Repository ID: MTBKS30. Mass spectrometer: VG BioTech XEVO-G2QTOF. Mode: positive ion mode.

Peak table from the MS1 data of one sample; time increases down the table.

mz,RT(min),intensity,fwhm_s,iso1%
1211.007,3.77,8.9e2,1,-
1236.465,3.77,7.8e2,2,-
922.427,3.77,7.4e2,2,-
85.028,3.77,1.6e3,3,-
289.166,3.77,1.1e3,3,-
193.049,3.77,9.3e2,3,-
1012.925,3.77,9.0e2,2,-
817.318,3.77,9.0e2,1,-
821.330,3.77,7.3e2,1,36
842.279,3.78,1.7e3,2,-
215.128,3.78,1.1e3,1,-
253.144,3.78,1.1e3,2,-
325.113,3.78,1.0e3,3,-
157.049,3.78,9.9e2,3,-
503.087,3.78,6.9e2,1,-
491.220,3.78,6.0e2,1,-
528.237,3.78,1.5e3,2,-
921.408,3.78,1.3e3,1,45
815.830,3.78,1.0e3,2,-
1013.411,3.78,1.0e3,1,-
227.128,3.78,9.1e2,1,-
235.134,3.78,7.5e2,1,-
73.028,3.78,6.6e2,3,-
137.097,3.78,6.1e2,1,-
816.836,3.78,1.8e3,3,52
921.423,3.78,1.6e3,2,-
1210.014,3.78,7.6e2,2,-
611.262,3.78,6.8e2,3,-
373.111,3.78,5.7e2,1,-
501.091,3.78,7.5e2,3,-
155.106,3.78,7.3e2,3,-
491.207,3.78,6.9e2,3,-
1211.512,3.78,6.5e2,2,-
549.251,3.78,6.3e2,1,-
1407.588,3.78,6.1e2,1,-
791.373,3.78,5.6e2,2,-
815.835,3.78,1.2e3,1,-
620.745,3.78,8.9e2,4,94
109.028,3.78,5.8e2,2,-
603.768,3.79,5.8e2,4,-
